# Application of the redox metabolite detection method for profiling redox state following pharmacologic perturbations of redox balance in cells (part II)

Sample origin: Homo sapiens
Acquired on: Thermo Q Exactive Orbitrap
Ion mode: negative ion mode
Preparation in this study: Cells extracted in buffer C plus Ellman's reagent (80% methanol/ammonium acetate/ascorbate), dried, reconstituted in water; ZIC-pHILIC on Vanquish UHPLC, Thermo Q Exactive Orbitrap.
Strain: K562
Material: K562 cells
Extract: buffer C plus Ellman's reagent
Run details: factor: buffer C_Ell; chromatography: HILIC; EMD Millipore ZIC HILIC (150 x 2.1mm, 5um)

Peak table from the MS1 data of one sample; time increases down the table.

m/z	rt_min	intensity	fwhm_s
163.040	7.41	2.4e5	15
394.077	7.41	2.4e5	14
350.078	7.41	2.1e5	9
311.116	7.41	2.0e5	10
399.098	7.41	1.8e5	9
189.077	7.41	1.6e5	15
215.020	7.41	1.5e5	13
344.987	7.41	1.3e5	10
293.052	7.41	1.2e5	10
608.162	7.41	1.2e5	11
392.061	7.41	1.1e5	13
594.212	7.41	1.1e5	11
371.111	7.41	1.0e5	12
595.118	7.41	9.5e4	10
119.050	7.41	9.0e4	15
360.105	7.41	8.9e4	11
361.141	7.41	8.2e4	10
124.988	7.41	8.2e4	26
369.085	7.41	7.5e4	10
389.144	7.41	7.5e4	10
574.002	7.41	6.6e4	11
189.091	7.41	6.5e4	13
300.026	7.43	8.8e4	16
265.074	7.45	7.2e5	9
242.041	7.45	2.3e5	23
332.076	7.45	2.0e5	15
264.077	7.45	1.7e5	9
180.059	7.45	1.5e5	11
374.997	7.45	1.3e5	13
355.053	7.45	1.2e5	27
789.239	7.45	1.0e5	9
196.062	7.45	9.6e4	13
292.083	7.45	9.1e4	10
174.041	7.45	9.0e4	17
427.087	7.45	7.9e4	17
217.036	7.45	6.8e4	15
580.163	7.45	6.7e4	10
421.080	7.45	6.6e4	15
310.094	7.45	6.5e4	9
597.133	7.45	6.4e4	13
173.082	7.45	6.3e4	24
218.023	7.45	6.2e4	22
154.062	7.45	6.0e4	13
368.101	7.45	5.9e4	11
309.101	7.47	6.9e4	9
219.032	7.48	6.3e5	11
158.003	7.48	1.9e5	13
305.033	7.48	1.8e5	9
253.002	7.48	1.1e5	6
236.024	7.48	8.3e4	15
179.035	7.48	6.3e4	13
377.069	7.48	6.0e4	17
297.047	7.50	5.8e5	12
279.036	7.52	2.4e5	9
341.073	7.52	2.1e5	12
76.970	7.52	1.7e5	117
218.036	7.52	1.4e5	9
393.093	7.52	1.2e5	14
212.024	7.52	1.0e5	13
323.063	7.56	1.4e5	27
177.092	7.56	9.1e4	102
338.027	7.56	6.2e4	24
341.173	7.59	1.2e5	8
135.045	7.59	9.8e4	56
122.968	7.59	8.1e4	20
91.022	7.63	8.8e5	20
222.099	7.67	2.7e5	11
283.069	7.67	1.1e5	16
130.051	7.67	8.3e4	104
351.142	7.67	7.4e4	12
155.108	7.67	5.8e4	39
111.009	7.70	9.0e5	7
259.005	7.70	3.8e5	12
234.697	7.70	5.7e4	12
808.124	7.74	8.5e5	15
233.031	7.74	1.9e5	14
90.971	7.74	1.7e5	108
293.069	7.74	8.6e4	18
118.015	7.74	7.1e4	48
344.036	7.74	6.3e4	11
254.698	7.77	6.0e5	10
255.033	7.77	1.3e5	10
830.105	7.77	1.3e5	15
159.066	7.77	1.2e5	13
112.012	7.77	6.9e4	87
145.051	7.77	6.3e4	87
227.079	7.77	5.9e4	9
173.093	7.81	9.9e5	13
226.997	7.81	9.6e5	17
382.064	7.81	3.9e5	16
383.115	7.81	3.6e5	12
401.058	7.81	2.6e5	54
162.041	7.81	2.3e5	50
132.030	7.81	2.1e5	15
257.031	7.81	1.6e5	12
384.051	7.81	1.4e5	58
253.093	7.81	1.3e5	10
394.081	7.81	1.0e5	22
176.028	7.81	9.8e4	50
353.157	7.81	9.8e4	10
378.086	7.81	8.6e4	14
114.020	7.81	8.2e4	41
293.051	7.81	7.2e4	19
116.035	7.81	5.8e4	28
185.987	7.81	5.7e4	28
378.074	7.83	1.1e5	13
360.131	7.83	8.7e4	12
283.030	7.83	8.6e4	20
365.121	7.83	7.8e4	10
366.110	7.85	8.2e5	13
161.046	7.85	5.3e5	17
215.033	7.85	5.2e5	15
353.073	7.85	4.0e5	14
379.070	7.85	3.9e5	23
153.017	7.85	3.5e5	20
88.004	7.85	3.0e5	39
364.053	7.85	2.4e5	28
131.035	7.85	2.3e5	17
217.030	7.85	1.8e5	13
151.997	7.85	1.8e5	26
95.014	7.85	1.7e5	17
371.084	7.85	1.5e5	15
103.999	7.85	1.4e5	93
185.112	7.85	1.1e5	115
158.987	7.85	1.1e5	13
72.993	7.85	1.1e5	85
125.025	7.85	1.0e5	22
347.110	7.85	9.3e4	10
137.987	7.85	9.1e4	17
196.029	7.85	8.4e4	13
417.189	7.85	8.1e4	11
277.033	7.85	8.1e4	11
246.000	7.85	7.9e4	14
303.036	7.85	7.7e4	12
196.075	7.85	7.3e4	13
308.099	7.85	7.1e4	15
397.081	7.85	7.1e4	21
131.018	7.85	6.9e4	22
401.124	7.85	6.8e4	20
195.075	7.85	6.5e4	11
212.018	7.85	6.2e4	28
130.999	7.85	5.9e4	24
375.056	7.85	5.9e4	8
139.001	7.85	5.9e4	13
247.094	7.87	6.3e4	9
143.035	7.88	4.2e5	17
370.100	7.88	3.5e5	13
200.068	7.88	1.8e5	13
242.052	7.88	1.4e5	11
213.002	7.88	8.6e4	35
207.034	7.88	7.9e4	43
263.041	7.88	7.1e4	17
359.120	7.88	6.5e4	11
395.995	7.88	6.4e4	17
96.978	7.88	6.4e4	46
291.092	7.90	9.0e4	8
315.094	7.92	7.3e5	11
102.056	7.92	4.7e5	15
322.083	7.92	3.9e5	13
137.034	7.92	2.9e5	15
135.024	7.92	1.8e5	11
458.903	7.92	1.8e5	34
357.048	7.92	1.3e5	14
284.039	7.92	1.2e5	14
356.066	7.92	8.3e4	7
324.058	7.92	6.3e4	18
344.103	7.94	1.6e5	9
386.035	7.94	9.2e4	28
404.045	7.94	5.8e4	30
91.022	7.95	8.8e5	15
290.089	7.95	6.7e5	12
164.039	7.95	6.0e5	13
111.020	7.95	5.3e5	15
374.013	7.95	3.3e5	39
309.047	7.95	2.2e5	14
135.035	7.95	1.7e5	11
366.998	7.95	1.3e5	21
173.082	7.95	1.2e5	13
349.015	7.95	7.9e4	24
283.022	7.95	7.1e4	15
258.042	7.95	6.5e4	8
185.155	7.95	6.4e4	15
345.068	7.97	2.5e5	12
135.025	7.99	1.9e5	15
343.089	7.99	1.5e5	11
133.014	7.99	1.4e5	24
338.056	7.99	6.2e4	13
303.059	8.01	1.4e5	13
380.047	8.01	1.0e5	11
365.994	8.03	8.0e5	24
460.901	8.03	7.2e4	26
363.020	8.03	7.1e4	9
376.051	8.03	7.0e4	10
245.115	8.06	2.7e5	12
201.052	8.06	1.4e5	13
195.051	8.06	1.2e5	15
315.034	8.06	9.2e4	12
325.041	8.06	7.4e4	11
351.075	8.08	3.2e5	11
350.078	8.08	9.9e4	7
